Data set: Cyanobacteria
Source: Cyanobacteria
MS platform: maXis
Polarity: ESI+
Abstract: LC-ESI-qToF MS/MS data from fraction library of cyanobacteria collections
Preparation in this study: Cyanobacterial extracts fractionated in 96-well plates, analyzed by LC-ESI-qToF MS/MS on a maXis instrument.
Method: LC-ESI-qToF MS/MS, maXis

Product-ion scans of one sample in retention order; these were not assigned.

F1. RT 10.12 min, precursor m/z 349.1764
160.1390 77
175.1419 100
244.2031 74
245.2300 68
293.6760 81
311.1861 79
347.1747 85
347.2155 89
347.2748 85
347.3564 81

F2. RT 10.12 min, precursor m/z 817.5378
158.9594 6
209.0459 8
213.0820 6
242.7251 6
243.9451 6
265.9673 6
282.2018 6
301.1389 15
320.8653 6
363.1317 6
373.2047 7
397.1915 7
413.2105 9
413.2654 100
414.2686 26
427.1532 5
427.2802 52
428.2939 17
428.3345 6
429.2321 9
446.9514 7
452.8272 7
462.2431 5
514.2723 5
527.8867 5
546.0417 6
621.4479 5
658.8449 5
702.8740 7
717.5167 5
743.5766 5
773.5181 6
780.4188 5
814.5593 8
815.3252 7
815.5129 41

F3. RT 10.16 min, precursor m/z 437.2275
107.0849 43
138.9129 34
145.1022 37
149.0211 37
167.0333 100
184.8847 37
267.1696 45
280.1596 44
320.8547 40
321.2077 42
322.8970 39
369.1676 37
369.2010 27
371.1707 43
391.2686 39
393.3143 44
397.3225 39
417.2782 36
434.0374 35
434.2878 39
435.2173 75
435.2894 50

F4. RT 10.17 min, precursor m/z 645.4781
93.0737 42
101.0559 38
121.0644 36
159.0806 29
176.0755 28
177.0884 31
181.0804 34
185.1143 37
186.1202 35
192.1439 35
207.0625 35
218.9229 39
226.9516 33
257.1075 32
257.2256 37
345.2790 31
354.2597 33
362.9389 33
371.1701 35
375.2260 29
386.2500 33
390.1711 45
394.2779 31
406.2980 29
415.3171 100
420.3041 30
430.9293 41
442.8683 63
474.0975 33
476.3447 35
490.3230 32
491.3989 30
515.3668 73
590.4269 30
624.5079 29
642.4744 35

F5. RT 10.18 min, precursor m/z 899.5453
111.1131 43
133.1566 48
161.0586 78
172.0530 52
207.1339 39
214.9626 37
217.1155 45
218.0460 40
226.0914 40
226.9486 100
229.1185 41
257.1647 40
261.0820 38
270.9887 43
271.2509 39
285.1915 42
288.9308 40
295.1411 76
338.1565 40
343.1827 42
345.1750 37
352.9008 43
380.2188 41
383.2205 42
409.3559 37
427.3051 37
431.2469 48
492.3737 41
497.3210 47
498.9017 52
503.3458 55
508.5772 37
508.8885 38
531.3493 41
613.4365 38
897.5417 65

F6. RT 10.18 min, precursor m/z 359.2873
91.0552 11
93.0686 9
97.1020 9
111.0774 11
117.0694 10
131.0855 15
133.1023 16
141.1404 11
143.0857 10
145.1024 9
151.1154 10
157.1111 10
159.0879 9
161.1339 10
163.1557 12
169.1042 12
171.1171 10
173.0987 21
185.1381 9
201.1599 10
205.1879 16
210.1666 10
217.1929 12
219.1700 9
220.9318 10
245.1960 10
248.1779 9
251.2041 12
271.2417 14
285.2163 17
313.2537 40
314.2555 13
317.1931 9
336.8659 10
341.2007 15
359.2921 100

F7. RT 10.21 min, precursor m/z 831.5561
86.1164 5
158.9626 11
178.1014 4
202.1605 3
205.1282 3
226.9470 6
235.1639 3
261.1566 3
281.1530 4
305.1772 3
317.1048 3
329.1671 3
362.9459 4
373.2278 4
388.2549 3
388.8512 3
393.4286 3
427.2800 100
428.2848 30
429.2886 4
430.2784 4
439.2727 3
441.2932 4
449.3106 3
469.3125 4
628.8618 5
758.0213 4
829.5218 9

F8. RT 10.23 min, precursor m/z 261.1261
140.1072 78
156.9644 98
203.1298 69
259.0544 100
259.1170 53
259.1463 67

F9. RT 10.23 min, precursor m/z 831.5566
136.1219 3
152.0837 4
191.1083 4
209.0377 3
218.9173 4
226.9527 4
251.7181 4
289.9100 3
294.9398 3
301.1555 3
316.1988 4
317.2082 3
318.2795 3
361.2614 4
385.2031 4
413.2599 5
420.9128 4
425.3503 3
425.8759 3
426.8456 3
427.2809 100
428.2835 31
429.2464 3
429.2846 11
442.3112 4
447.3226 3
468.2277 3
468.3181 3
492.3353 5
504.8529 4
635.3374 3
730.2936 3
790.4259 4
829.5176 5
829.6693 7
831.5618 3

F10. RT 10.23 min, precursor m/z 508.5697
95.0483 43
155.0876 48
158.0634 47
166.0994 38
172.1213 43
175.9174 40
215.0682 40
221.1194 34
231.0265 36
256.2937 56
267.3067 39
284.2939 52
284.3325 44
287.3405 37
307.8920 35
318.7874 38
324.8960 41
336.2790 58
349.1880 45
371.1555 33
373.3093 34
420.2231 36
427.2863 100
428.2768 34
432.3232 38
437.2437 35
439.2962 48
441.3030 57
444.2637 37
474.8134 60
500.2266 36
505.5418 38
506.3503 38
506.5491 35

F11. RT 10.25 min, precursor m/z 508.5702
107.0852 47
122.0960 73
169.1915 63
171.0605 54
218.0791 50
233.1060 63
243.9457 65
267.1182 46
271.3206 46
306.8952 60
318.7851 47
324.9321 45
356.4250 60
360.3167 62
371.1612 45
373.2054 55
381.1851 41
382.2018 50
395.3029 49
403.3559 53
412.4393 59
422.9653 46
427.2599 44
427.2906 69
429.2876 46
429.3165 53
433.7440 53
440.1586 50
441.0568 53
441.2909 97
459.2158 45
466.0344 53
499.3595 59
505.3575 100
506.3788 46
506.4644 56

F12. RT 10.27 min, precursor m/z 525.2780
105.0357 24
122.1048 28
154.9762 31
162.9369 22
165.0036 21
177.0173 23
184.8906 61
209.0350 26
212.2555 28
218.1243 44
239.0532 25
271.1469 25
283.2628 25
311.1975 26
320.8742 21
325.0684 28
337.9272 28
347.2572 24
369.2372 25
371.1326 22
388.8405 25
393.2994 25
401.3480 23
427.2778 22
436.4797 25
455.3134 26
456.8477 21
522.5972 100
523.3279 23
523.3985 24
523.6054 50

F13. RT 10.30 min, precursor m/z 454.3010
91.0517 15
119.0813 18
133.0996 15
151.0987 18
155.0876 18
168.1060 15
178.0194 17
189.0232 16
203.0135 21
210.9960 20
213.9461 15
224.9325 18
229.0672 14
235.2193 15
267.1603 18
270.3019 15
278.1617 15
301.1410 20
306.1833 15
307.1905 15
315.1522 18
320.1999 28
321.2082 61
322.2129 36
329.1425 15
334.2130 34
376.2632 19
385.2343 18
386.0981 16
388.2126 16
398.2470 28
413.2665 100
414.1828 15
414.2683 39
451.2080 14
452.1698 17

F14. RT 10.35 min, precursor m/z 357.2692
151.1134 40
181.9491 36
187.0587 67
188.1405 41
222.9342 42
231.0988 41
252.8719 34
257.0952 41
267.2612 43
270.9862 33
273.8834 32
277.1536 37
286.9729 29
289.1244 30
299.1758 34
302.1746 31
316.1635 46
319.2602 36
321.1654 32
335.2653 31
338.3514 37
341.1786 40
343.2339 30
348.3779 41
355.2142 31
355.2476 100
355.2830 30

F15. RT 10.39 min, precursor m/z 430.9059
124.0941 6
155.0826 4
158.9643 13
161.0244 4
174.1375 4
175.1500 4
177.1256 5
211.1433 4
226.9515 100
227.9570 10
229.0008 6
231.0926 5
239.2345 4
240.1557 5
252.8812 4
298.0202 4
303.1784 4
306.0613 4
311.2997 5
312.2898 4
316.1739 4
317.9031 6
363.9329 4
374.2617 4
397.2357 4
415.2613 17
415.3012 4
428.2824 15
429.0933 4
429.1700 6
429.2279 5
429.3196 19
429.3778 4

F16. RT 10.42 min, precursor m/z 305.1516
167.0083 100
203.0671 85
211.1431 89
303.1042 89

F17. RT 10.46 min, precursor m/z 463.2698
97.1002 69
121.0973 64
122.0957 81
158.9646 55
215.0971 66
225.0903 64
226.9501 69
227.1252 73
240.2696 62
264.8748 72
324.9062 70
342.1245 64
357.1534 62
392.8566 55
393.2167 72
393.2894 66
397.1916 59
397.2630 62
423.1771 87
426.3805 61
432.9145 69
460.3751 62
461.3316 100

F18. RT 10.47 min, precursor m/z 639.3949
158.9651 44
165.0876 47
189.0995 53
205.0884 74
227.1732 52
243.1222 44
256.2371 52
259.1634 47
261.1439 51
262.1031 47
277.1034 50
283.2619 100
289.1781 58
293.0523 45
293.1951 55
296.2052 50
301.1855 48
303.2370 72
331.1706 45
381.2133 60
382.3409 47
392.1469 51
394.8866 44
438.9018 51
451.2238 45
568.8953 58
569.3087 77
576.3099 52
588.3782 45
603.9171 51
605.4175 45
620.3819 53
631.3898 49
635.4217 47
636.3953 45
637.4496 68

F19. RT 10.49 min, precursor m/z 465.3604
127.1465 11
134.9957 18
149.0263 10
163.0712 13
166.0966 14
185.0439 11
191.0311 15
226.9446 11
233.1086 12
275.1645 13
281.1786 12
283.1839 15
285.8140 11
293.1761 14
318.8297 12
329.1711 10
330.2370 14
385.2339 12
411.9254 12
425.2924 13
427.2800 18
433.3578 10
441.3109 14
447.4021 21
461.1176 10
463.2080 16
463.2868 100
463.4963 18
463.7753 56

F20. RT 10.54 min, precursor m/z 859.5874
226.9527 4
315.1530 6
441.2964 100
442.2996 25
443.3008 6

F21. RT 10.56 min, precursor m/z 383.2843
111.0797 54
131.9059 56
135.1228 37
142.0666 44
147.0649 39
156.0679 39
159.9704 50
175.0603 57
185.0439 37
188.1101 53
199.9670 44
215.0533 40
221.0925 45
256.9767 38
266.9290 36
267.8695 39
304.2602 36
305.2451 32
306.2142 41
340.8704 44
340.9990 42
341.8705 54
376.6576 36
381.1767 35
381.2211 42
381.2668 40
381.3304 100
381.3998 58

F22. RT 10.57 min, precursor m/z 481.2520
148.0851 3
150.1313 4
163.1118 4
189.0502 3
221.0303 4
235.1301 14
236.1324 3
268.2996 4
274.8619 3
315.1489 3
319.2297 4
320.2668 3
323.1366 5
381.2289 3
402.9514 3
413.2644 4
414.2591 3
439.3731 4
440.2787 3
440.6588 3
441.2332 4
441.2957 100
442.2997 27
443.3039 8
461.3409 3
466.7898 3
479.1678 3

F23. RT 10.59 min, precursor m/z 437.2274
167.0627 51
184.8927 39
186.8897 40
226.9458 45
230.1198 44
252.8942 52
257.1496 39
265.9615 42
301.1033 36
303.1164 37
315.1808 55
320.8620 37
367.1637 54
389.8497 36
392.7116 43
393.8442 36
434.2962 100
435.2910 71
435.3551 32

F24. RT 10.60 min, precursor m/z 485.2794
123.1163 8
158.9630 6
159.0458 8
159.1161 6
171.0631 8
174.1036 8
197.0524 7
214.0947 7
216.9139 7
217.0752 6
240.9400 8
254.1300 6
257.1975 7
307.2919 7
316.1708 7
384.1886 8
387.2998 9
401.9263 7
412.2211 7
413.2602 7
416.9865 6
417.1815 7
419.2245 7
426.4020 7
441.2985 100
442.3004 84
443.3036 25
461.3121 7
466.3610 9
474.8181 6
477.8411 6
482.2650 13
482.4747 7
483.2652 11
483.3850 7
483.5307 12

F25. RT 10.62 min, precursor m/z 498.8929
99.0794 5
158.9640 15
161.1283 6
175.0188 6
203.1044 40
204.1105 5
221.1139 8
226.9516 100
227.9503 7
228.9548 5
235.1329 20
263.1620 28
292.2498 6
294.9405 9
319.2232 14
320.2251 6
321.2394 5
329.1973 5
362.9236 11
366.1276 5
385.1882 7
388.8801 6
401.2567 5
435.1631 6
441.3011 7
455.1270 6
455.3154 10
463.2851 5
473.3583 6
496.2599 7
496.8150 10
496.8461 5
497.1078 8
497.2498 9
497.3000 8
497.3525 6

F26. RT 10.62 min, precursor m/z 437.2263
149.0292 55
155.0730 41
183.1032 37
184.8876 34
188.1026 48
252.8723 43
315.1599 79
320.8646 29
341.2721 46
343.2640 38
351.1662 44
369.1535 41
371.1599 34
374.2372 46
374.2641 38
434.2877 100
434.9182 43
435.2133 62
435.3318 42

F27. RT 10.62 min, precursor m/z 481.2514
171.0086 4
211.0773 3
226.9524 3
235.1373 4
303.0994 3
303.1341 3
344.9326 5
346.1570 4
385.7156 4
391.3210 4
414.0620 4
441.1910 4
441.2985 100
442.3032 21
443.2667 3
443.3017 7
444.3130 4
478.4421 4
478.7904 3
479.2594 4
479.3131 4
479.3607 4

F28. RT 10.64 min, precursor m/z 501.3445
63.0761 11
158.9636 29
184.8900 8
203.1060 75
204.1081 23
205.1150 8
221.1403 8
226.9532 100
235.1306 69
236.1334 20
237.1434 9
249.1440 8
263.1630 79
264.1684 28
265.1637 11
277.1759 10
294.9404 10
319.2237 29
320.8620 14
329.2086 13
331.0012 8
359.2032 7
362.9293 18
390.2427 8
413.2399 7
415.2410 8
430.9166 11
437.2303 8
441.2972 12
442.2999 9
443.3081 9
457.3029 8
458.9443 9
483.3600 8
496.8100 9
499.3134 8

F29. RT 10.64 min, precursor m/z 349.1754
105.0336 48
126.0796 52
142.1262 55
207.0658 64
219.1825 60
295.8806 60
347.1331 100
347.1779 68
347.2273 37
347.2809 56

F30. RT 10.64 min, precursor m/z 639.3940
122.1004 23
149.0898 22
158.9630 47
185.1307 28
200.9518 22
221.1196 27
251.1440 27
265.9518 28
266.1238 31
283.2626 92
283.3336 24
294.9399 26
295.9422 22
307.1698 25
310.3029 23
354.9012 23
364.9286 23
401.9622 33
404.3637 25
430.9095 34
436.9496 23
462.3770 23
503.9236 23
538.3027 23
539.2971 27
569.3163 100
571.3200 22
571.4199 27
575.2940 23
575.5041 25
584.5530 22
592.8920 28
595.3726 24
599.3686 30
636.4364 24
637.4107 31

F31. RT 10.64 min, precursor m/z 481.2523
134.0173 4
166.0943 5
178.1045 4
188.1051 3
217.0957 3
226.9489 3
263.1515 3
287.1248 3
329.1247 3
346.9902 3
413.2658 4
415.3219 4
435.2374 4
441.2981 100
442.3008 26
446.3470 3
468.3270 3
478.2979 3
479.2927 5

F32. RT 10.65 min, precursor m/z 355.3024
132.9872 9
167.0061 9
177.1100 9
183.0895 10
187.0586 8
188.1242 9
198.1169 9
200.1289 10
212.1163 14
213.1407 24
214.1413 9
226.1460 8
227.1557 100
228.1667 13
240.9060 11
242.1754 9
243.1786 9
257.2070 9
267.1052 11
270.2236 9
282.9820 11
283.2189 8
284.2268 28
285.2305 30
286.2655 8
290.8970 10
297.2309 8
298.2407 45
299.2469 28
301.2518 11
336.2427 9
337.2137 9
353.3059 16
353.3589 7

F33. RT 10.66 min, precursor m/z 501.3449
152.0738 8
158.9606 22
173.1253 9
175.0144 8
184.8900 18
203.1048 70
204.1032 13
205.1055 8
226.9540 100
227.9613 12
232.9721 8
235.1339 50
237.1521 9
263.1618 26
264.1588 13
277.1800 8
289.1006 8
291.1888 9
294.9424 26
311.2007 10
317.0841 8
319.2235 30
321.2342 9
322.2491 8
335.2327 11
337.2394 14
365.1071 10
388.8519 9
392.2184 8
430.7729 8
430.9133 9
433.3168 9
441.3009 23
442.3027 9
463.2842 10
499.2567 11

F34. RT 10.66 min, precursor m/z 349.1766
131.1050 55
177.2184 38
209.0348 59
218.1729 46
221.1134 61
227.1525 38
263.8559 48
281.0000 48
281.2603 43
282.2524 53
304.1079 49
307.2602 54
308.2133 40
330.0710 47
347.1328 100
347.1772 41
347.2514 79
347.3101 48

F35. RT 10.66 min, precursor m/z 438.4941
149.0216 26
189.0207 31
203.1326 38
214.2547 50
232.9859 28
245.0502 26
259.0709 28
301.1824 28
308.7411 26
315.1556 100
369.1069 24
369.2292 25
371.1592 29
372.2065 26
377.2956 33
434.4775 25
435.2935 34
435.3325 29
436.3046 25
436.4689 17

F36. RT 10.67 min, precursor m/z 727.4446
119.0845 38
170.0882 32
175.0711 37
226.9515 81
289.9065 35
301.1375 38
305.1742 35
320.8617 76
320.9300 36
321.8726 44
343.2301 42
355.0622 32
379.9288 43
408.3389 34
441.3012 38
442.3027 30
443.2994 37
451.1652 36
493.1126 34
519.8482 31
524.8214 38
529.0314 31
537.2335 31
592.8334 38
614.8386 34
654.9645 47
659.3876 36
663.2976 30
663.4821 30
685.4312 100
686.4323 47
721.1207 31
723.5058 50
725.4700 65
725.5135 48
725.6148 32

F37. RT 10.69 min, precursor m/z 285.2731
97.0963 5
115.0771 5
117.0927 8
131.1061 4
135.1299 5
143.1075 6
145.1191 8
148.9365 5
149.1319 8
158.0933 6
173.1514 5
174.9893 5
177.1600 6
195.1709 5
201.1829 5
216.2048 5
219.2146 4
239.2375 5
255.2316 5
257.2469 100
257.8965 4
258.2490 14
259.2693 6
275.2562 6
276.2646 11
277.2693 9
279.9067 6
283.1936 6

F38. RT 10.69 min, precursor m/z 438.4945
103.0381 36
150.1338 26
187.2215 31
195.0431 29
221.9960 26
232.9021 25
242.2914 26
269.2753 34
275.1624 35
315.1016 22
315.1566 100
316.1667 33
346.8044 24
371.1658 21
372.9822 23
394.3018 30
395.2509 29
400.2039 35
421.3086 26
435.2839 24
436.3250 47
436.5205 23

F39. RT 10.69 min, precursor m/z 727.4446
133.0604 22
135.0050 22
158.9630 22
171.1070 23
180.0777 22
184.8924 46
209.0433 23
213.1375 24
226.9498 89
247.9307 22
252.8742 20
282.9113 36
311.1268 27
340.8082 21
347.1603 19
362.9312 20
381.3029 20
387.2279 20
407.1532 20
411.2432 20
419.2932 24
422.8828 19
423.3658 21
432.2360 20
441.2942 100
441.3445 21
442.3010 22
443.3284 23
454.1711 19
460.8541 22
469.9212 22
593.8122 22
660.7995 28
685.4359 53
686.4459 31
725.5084 53

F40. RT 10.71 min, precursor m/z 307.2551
118.8674 3
158.9614 5
172.8740 3
228.9707 4
237.1705 3
240.2853 4
286.2922 3
305.1582 100
